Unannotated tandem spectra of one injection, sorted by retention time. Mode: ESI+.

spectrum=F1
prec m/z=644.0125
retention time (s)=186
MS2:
    237.0151:13
    265.9085:7
    288.8919:16
    323.0320:20
    329.3012:4
    353.9326:12
    379.2601:10
    447.9217:7
    450.2596:12
    454.5487:13
    457.3208:11
    494.0110:11
    598.1218:18
    622.0171:10
    644.0181:100
END

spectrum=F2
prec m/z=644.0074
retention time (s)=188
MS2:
    157.0939:16
    270.9944:14
    528.6855:3
    597.1474:3
    602.0070:8
    610.0189:10
    615.8715:3
    644.0157:100
END

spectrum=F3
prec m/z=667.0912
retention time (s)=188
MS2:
    229.9138:7
    268.9442:8
    269.9381:12
    271.9396:7
    287.9478:6
    288.9477:10
    289.8720:8
    312.9497:6
    317.2014:7
    323.8535:9
    415.1832:7
    415.9565:8
    477.9937:7
    478.9131:9
    479.0004:8
    540.0190:9
    595.4407:10
    619.2696:8
    621.9225:28
    622.0222:100
    622.9772:11
    623.0363:24
END

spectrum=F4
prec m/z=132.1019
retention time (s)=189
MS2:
    86.0956:25
    132.1025:100
END

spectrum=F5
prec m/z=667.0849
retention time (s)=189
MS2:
    269.9217:4
    299.0584:4
    307.9414:7
    313.2054:4
    333.9624:6
    377.8685:4
    380.1013:6
    391.9891:6
    393.9670:5
    398.0972:4
    455.9879:9
    475.9888:14
    477.9991:6
    479.9724:5
    494.0151:6
    495.9821:7
    558.0185:7
    582.8500:5
    621.9219:6
    622.0311:100
    623.0365:19
    624.0457:5
END

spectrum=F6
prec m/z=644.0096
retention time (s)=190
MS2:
    306.7576:7
    332.9375:8
    333.1429:4
    367.9629:8
    368.8558:5
    375.2189:9
    377.7382:11
    379.9419:3
    404.9781:5
    444.0634:10
    534.1741:10
    586.8716:6
    587.8772:5
    603.6248:4
    620.0186:6
    634.5181:4
    644.0144:100
END

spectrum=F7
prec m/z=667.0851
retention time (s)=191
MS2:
    189.9752:12
    227.9402:11
    228.9692:11
    260.9614:9
    288.9352:11
    289.9066:11
    290.9399:11
    331.9579:11
    333.9432:14
    353.9654:12
    411.9848:10
    458.9702:10
    478.0113:9
    524.9695:11
    539.8947:15
    558.0037:14
    558.0458:10
    621.8648:12
    622.0267:100
    623.0380:22
    623.9847:10
    625.9644:10
END

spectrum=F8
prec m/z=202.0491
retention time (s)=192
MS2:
    82.0106:10
    131.8869:2
    142.9355:5
    160.9706:6
    171.9808:11
    179.9557:8
    192.9802:2
    202.0499:100
END

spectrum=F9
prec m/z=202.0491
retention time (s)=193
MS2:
    157.0255:4
    168.0125:4
    168.9116:4
    187.1007:6
    202.0480:100
END

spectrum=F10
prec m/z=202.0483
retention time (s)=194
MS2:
    81.0353:8
    106.0455:11
    143.9738:11
    161.0067:11
    176.9808:12
    196.9748:10
    202.0495:100
END

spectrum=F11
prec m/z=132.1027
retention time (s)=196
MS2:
    86.0976:27
    132.1024:100
END

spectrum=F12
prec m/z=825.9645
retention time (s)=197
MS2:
    232.9201:8
    253.1061:10
    257.9272:7
    263.8925:8
    297.9402:11
    299.9276:15
    357.8959:8
    362.8833:7
    370.9771:8
    400.9326:10
    427.9105:8
    471.9053:10
    502.9716:7
    541.9652:8
    568.6847:9
    575.7161:9
    581.9562:12
    622.0214:8
    643.0456:7
    693.9518:12
    747.0289:8
    825.9621:100
END

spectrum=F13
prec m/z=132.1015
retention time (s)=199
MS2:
    86.0942:21
    132.1011:100
END

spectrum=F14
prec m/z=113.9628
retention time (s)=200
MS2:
    108.9502:100
    113.9650:97
END

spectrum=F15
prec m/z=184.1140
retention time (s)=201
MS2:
    81.0459:29
    115.0558:28
    132.9660:21
    140.9838:27
    141.9610:22
    143.0627:30
    144.9761:35
    159.9673:56
    161.1002:23
    177.9863:28
    178.9815:24
    179.1082:19
    181.1140:18
    184.1160:100
END

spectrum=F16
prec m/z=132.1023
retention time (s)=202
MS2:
    86.0978:51
    132.1010:100
END

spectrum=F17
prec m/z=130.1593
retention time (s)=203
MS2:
    120.0203:9
    130.1606:100
END

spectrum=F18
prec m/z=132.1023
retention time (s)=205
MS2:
    86.0971:33
    132.1018:100
END

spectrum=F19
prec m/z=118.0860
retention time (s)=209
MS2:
    76.9286:11
    101.0568:10
    118.0851:100
END

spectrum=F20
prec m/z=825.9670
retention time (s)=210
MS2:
    176.0709:20
    245.8133:17
    247.8945:13
    262.8888:15
    263.9020:11
    275.9159:27
    319.9263:8
    359.8961:16
    368.9755:9
    448.9749:15
    467.9095:16
    470.9011:15
    483.0975:9
    561.8260:12
    561.9336:13
    582.8999:8
    583.8968:16
    586.2230:8
    613.6225:9
    695.9290:7
    695.9853:13
    825.9681:100
END

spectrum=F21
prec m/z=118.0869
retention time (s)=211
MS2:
    85.9466:12
    118.0868:100
END

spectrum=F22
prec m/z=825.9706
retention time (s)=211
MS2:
    187.0351:14
    224.9413:19
    245.8891:18
    250.8596:15
    321.9135:10
    340.8979:15
    348.1420:10
    358.8977:12
    366.8680:13
    469.9140:11
    471.8853:11
    505.1519:14
    508.6917:14
    527.9455:16
    561.7867:12
    579.9388:14
    581.9412:12
    594.8515:21
    679.5706:14
    783.9293:8
    785.3203:16
    825.9799:100
END

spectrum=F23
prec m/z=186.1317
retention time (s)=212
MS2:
    99.0494:13
    109.0730:12
    121.1072:16
    140.9871:15
    145.1068:14
    163.1140:100
    180.0128:3
    182.0260:11
    186.1313:58
END

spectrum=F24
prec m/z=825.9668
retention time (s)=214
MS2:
    203.0631:15
    245.8883:11
    254.8988:20
    298.9577:11
    299.9312:32
    304.9742:11
    391.1010:13
    411.9318:15
    433.9091:14
    469.9020:11
    580.5776:10
    588.8793:12
    589.9085:16
    621.9830:11
    643.9627:10
    693.8743:24
    693.9850:12
    700.7676:12
    706.7180:13
    783.9283:11
    822.9733:12
    825.9567:100
END

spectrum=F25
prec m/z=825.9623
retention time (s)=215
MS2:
    75.9140:7
    232.9010:12
    249.9315:12
    254.9233:11
    299.9283:11
    317.9266:8
    325.9487:9
    337.8884:13
    398.7626:12
    453.1108:14
    465.1553:7
    488.8379:10
    512.9796:11
    533.9301:10
    561.9153:14
    577.9493:12
    612.6664:11
    612.8697:7
    634.7119:13
    693.9436:14
    821.9959:12
    825.9700:100
END

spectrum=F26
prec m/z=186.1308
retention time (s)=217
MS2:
    89.0439:48
    101.0598:44
    115.9935:26
    134.9738:29
    162.0112:33
    163.1154:100
    165.1117:20
    176.9940:30
    179.9536:10
    180.9945:20
    181.1001:42
    181.9419:22
END

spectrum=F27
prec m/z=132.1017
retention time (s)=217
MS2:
    86.0974:39
    132.1028:100
END

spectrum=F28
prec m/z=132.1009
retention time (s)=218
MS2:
    86.0762:89
    86.0973:100
    86.1081:82
    90.9020:75
END

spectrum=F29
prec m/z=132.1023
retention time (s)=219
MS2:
    86.0973:57
    103.0978:10
    113.9645:6
    119.9569:5
    132.1035:100
END

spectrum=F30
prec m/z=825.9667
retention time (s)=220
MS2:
    220.9024:10
    245.8912:9
    249.9272:7
    252.9136:9
    317.8988:11
    337.9348:9
    367.2092:7
    395.9241:15
    467.1770:8
    467.8942:10
    467.9276:6
    492.8725:11
    539.9507:9
    561.9264:9
    581.9050:9
    622.0496:9
    693.8855:7
    711.9579:6
    807.1111:8
    807.2186:11
    823.0103:15
    825.9786:100
END

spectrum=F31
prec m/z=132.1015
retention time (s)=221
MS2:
    86.0953:36
    113.9654:5
    124.9595:5
    132.1042:100
END

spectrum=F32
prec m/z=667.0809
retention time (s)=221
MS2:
    185.0065:9
    211.2512:7
    248.9166:8
    270.9223:12
    287.9472:7
    289.9351:10
    291.9153:8
    291.9380:7
    313.1957:8
    331.9434:7
    351.9689:7
    374.0146:7
    393.9727:7
    411.9759:10
    415.9856:7
    456.0117:8
    457.9961:8
    475.9749:16
    557.9987:10
    622.0301:100
    623.0117:25
    644.0306:8
END

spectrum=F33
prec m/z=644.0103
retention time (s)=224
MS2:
    87.0279:9
    215.9567:4
    253.1452:11
    321.1245:8
    336.0059:6
    340.1007:7
    347.9610:6
    363.9678:5
    365.1465:14
    375.0214:7
    378.8796:8
    471.3093:8
    502.9673:6
    523.6590:8
    542.5649:7
    599.0302:5
    620.3808:5
    644.0027:100
END

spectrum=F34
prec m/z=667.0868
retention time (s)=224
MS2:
    166.0684:6
    166.9306:5
    226.9096:8
    245.9326:5
    268.9324:5
    291.9372:5
    309.9257:5
    393.9828:12
    411.9694:5
    475.9984:9
    477.9782:10
    539.9741:9
    540.0094:22
    540.8014:6
    541.0004:5
    542.7773:5
    621.8829:6
    621.9725:17
    622.0311:100
    622.5397:7
    623.0280:14
    624.0515:6
END

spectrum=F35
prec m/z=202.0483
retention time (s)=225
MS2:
    143.9926:9
    147.9605:9
    168.1542:16
    177.9852:8
    180.0221:6
    202.0506:100
END

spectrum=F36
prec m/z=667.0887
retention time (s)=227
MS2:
    155.9893:12
    189.0359:16
    218.9843:10
    226.9216:15
    227.9143:10
    251.9496:13
    284.8388:9
    289.9738:10
    291.9239:13
    294.0011:10
    339.2820:11
    351.9621:15
    373.7942:9
    373.9104:9
    393.0974:9
    393.9846:16
    396.9690:15
    477.9879:11
    540.0079:20
    621.8846:13
    622.0187:100
    623.0517:24
END

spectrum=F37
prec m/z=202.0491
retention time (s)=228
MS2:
    95.0835:4
    162.0113:5
    173.0697:8
    202.0485:100
END

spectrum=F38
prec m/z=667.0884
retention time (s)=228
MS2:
    227.1350:5
    243.9416:7
    252.9265:11
    267.8936:6
    269.9932:5
    295.7998:8
    311.9696:12
    313.9315:11
    331.9535:7
    333.0209:5
    351.9331:6
    393.9757:5
    449.1614:6
    478.0143:6
    504.8074:5
    540.0167:6
    558.0245:11
    621.9552:10
    622.0303:100
    622.9844:6
    623.0409:24
    634.7963:5
END

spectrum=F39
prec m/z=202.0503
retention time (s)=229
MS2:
    101.0601:6
    165.1012:12
    169.9940:20
    187.0947:19
    202.0504:100
END

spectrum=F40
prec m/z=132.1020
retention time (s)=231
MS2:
    86.0751:9
    86.0944:43
    87.1001:14
    90.9053:10
    115.9983:7
    122.0090:7
    132.1042:100
END

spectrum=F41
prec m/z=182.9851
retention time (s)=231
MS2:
    81.0640:3
    97.9667:26
    101.9471:7
    108.9632:8
    115.9780:7
    130.0212:8
    138.0958:8
    140.9585:9
    141.0131:6
    141.9276:8
    141.9582:10
    149.9877:7
    153.9489:8
    159.9308:13
    159.9713:100
    160.9114:9
    161.9723:10
    177.9529:3
    177.9817:8
    178.9859:9
    182.9844:8
END

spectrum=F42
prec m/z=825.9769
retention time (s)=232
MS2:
    207.0995:14
    239.9171:18
    247.8886:17
    262.9290:12
    263.9100:36
    275.9065:18
    335.8973:11
    390.0051:8
    479.9700:11
    490.8327:7
    581.9379:15
    584.9153:14
    598.4890:11
    693.9570:22
    712.9708:12
    745.5746:12
    825.9717:100
END

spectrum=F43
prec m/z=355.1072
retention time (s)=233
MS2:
    133.0890:8
    157.0597:16
    168.0755:12
    185.0194:10
    186.0691:8
    211.0626:9
    228.0735:8
    229.0668:11
    230.0763:12
    243.0909:24
    244.0957:21
    257.0398:10
    258.1070:9
    259.1158:99
    264.0602:8
    283.2691:8
    305.0679:100
    306.0811:21
    322.9974:9
    323.0758:65
    337.2860:8
    339.2122:8
END

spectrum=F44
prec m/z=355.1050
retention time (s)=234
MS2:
    137.1359:19
    167.0257:15
    168.0830:17
    209.0831:18
    216.1013:18
    230.0762:15
    242.0931:26
    243.0694:15
    248.0210:16
    257.1134:24
    258.1036:16
    259.1192:98
    260.0957:19
    273.1013:16
    283.0243:18
    304.9994:32
    305.0624:100
    306.0038:27
    306.0677:15
    323.0800:88
    339.2355:14
    355.1006:34
END

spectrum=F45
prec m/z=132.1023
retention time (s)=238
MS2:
    86.0991:35
    90.8928:6
    102.9334:8
    121.9675:10
    127.1151:7
    130.1533:10
    132.1040:100
END

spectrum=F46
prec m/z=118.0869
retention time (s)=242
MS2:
    117.1475:9
    117.9587:7
    118.0874:100
    118.1249:23
END

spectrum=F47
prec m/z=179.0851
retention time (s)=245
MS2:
    176.0529:20
    179.0856:100
END

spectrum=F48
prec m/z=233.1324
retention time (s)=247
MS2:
    105.0586:16
    179.0603:13
    179.1064:14
    180.0826:12
    191.0833:15
    203.0876:31
    204.0735:8
    205.1053:7
    206.0956:12
    231.1103:15
    233.1289:100
END

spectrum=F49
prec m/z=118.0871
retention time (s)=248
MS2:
    118.0659:33
    118.0882:100
    118.1210:33
    118.1523:4
END

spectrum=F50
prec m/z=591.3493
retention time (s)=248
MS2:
    121.9520:4
    191.0951:9
    233.0777:8
    274.7839:8
    278.0813:9
    278.1315:10
    278.1851:100
    279.1955:19
    280.8819:11
    295.1971:17
    322.9364:6
    328.7725:10
    378.7666:9
    442.7711:4
    460.9362:12
    468.9624:5
    484.1060:17
END

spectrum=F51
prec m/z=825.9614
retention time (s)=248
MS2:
    175.1007:25
    233.8211:26
    246.9155:14
    272.8979:26
    287.8805:15
    299.9288:20
    319.9105:16
    331.9733:28
    357.9075:37
    395.1648:29
    433.9168:20
    534.9776:23
    559.9436:19
    578.9254:17
    581.8582:15
    627.7144:16
    643.1262:15
    683.7243:18
    693.9291:15
    694.9493:19
    754.7006:18
    825.9694:100
END

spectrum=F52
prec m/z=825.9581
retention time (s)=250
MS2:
    245.8978:17
    259.9539:14
    263.9051:10
    307.8951:13
    319.9282:25
    449.1104:20
    452.9027:14
    511.9464:16
    561.9485:9
    584.8466:13
    585.9155:20
    591.5435:4
    621.9926:10
    664.5725:14
    669.7813:12
    711.9666:9
    776.7900:17
    801.9331:11
    825.9517:100
END

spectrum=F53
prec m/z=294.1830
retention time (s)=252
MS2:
    97.1023:15
    107.0722:15
    178.0715:11
    179.0874:10
    185.8900:6
    190.0785:9
    193.1233:14
    203.0800:11
    213.8509:12
    233.1362:21
    234.1418:14
    270.9881:14
    294.1795:100
END

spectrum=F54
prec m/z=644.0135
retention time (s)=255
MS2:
    261.9772:9
    304.9572:9
    322.0622:13
    351.0661:4
    384.7244:3
    421.8130:8
    516.9498:7
    538.6424:15
    544.7189:12
    566.8246:9
    597.8675:4
    644.0129:100
END

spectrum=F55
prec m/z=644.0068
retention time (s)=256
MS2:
    248.0113:3
    268.8104:20
    434.0812:11
    439.1328:7
    493.0874:11
    503.7627:4
    591.6945:9
    605.0997:6
    605.9247:8
    608.0172:11
    629.1257:8
    644.0126:100
END

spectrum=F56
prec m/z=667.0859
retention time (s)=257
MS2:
    227.9346:8
    244.9227:7
    292.9301:9
    307.9225:8
    351.9260:8
    372.8401:9
    373.9610:7
    393.9821:9
    413.9776:15
    415.9486:9
    429.8151:9
    455.9691:10
    475.9981:10
    540.0019:15
    573.1737:8
    583.0056:7
    621.8940:9
    621.9586:11
    622.0247:100
    623.0084:13
    623.9179:10
    651.0710:7
END

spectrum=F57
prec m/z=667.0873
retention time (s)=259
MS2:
    129.0618:10
    187.9328:7
    227.9322:9
    245.9362:7
    270.9307:11
    287.9383:7
    289.9511:7
    292.9201:9
    312.7501:7
    331.9409:7
    355.2298:6
    360.9823:8
    373.9665:9
    401.9890:8
    415.9727:7
    449.9332:9
    455.9908:12
    475.9308:7
    622.0276:100
    623.0196:10
    623.0545:16
    644.8828:8
END

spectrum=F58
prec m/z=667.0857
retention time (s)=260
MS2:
    188.9804:12
    206.9590:9
    210.9607:7
    246.9162:8
    274.8586:9
    285.9114:7
    290.9179:8
    327.9601:7
    346.0120:7
    351.9308:8
    358.2572:9
    393.9640:12
    394.0307:7
    466.1007:9
    477.9748:10
    487.1412:7
    512.1151:16
    540.0181:17
    557.9944:13
    598.7836:10
    622.0259:100
    623.0366:30
END

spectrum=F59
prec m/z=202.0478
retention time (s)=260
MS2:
    97.9686:9
    153.9577:12
    172.9678:18
    185.1460:11
    191.1210:4
    202.0499:100
END

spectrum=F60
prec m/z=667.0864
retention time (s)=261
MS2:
    227.0762:5
    247.9391:6
    272.0133:4
    282.0267:5
    288.9322:7
    289.9435:11
    326.0420:5
    336.9498:5
    353.9664:10
    413.9843:9
    475.9947:8
    484.9367:13
    538.0027:7
    547.8032:6
    559.0223:5
    576.8063:7
    603.8884:5
    617.4079:5
    621.8946:5
    621.9336:8
    622.0323:100
    623.0324:31
END

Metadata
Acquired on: maXis
Sample: run type: pooled QC
Project: Staphylococcus healthy skin isolates
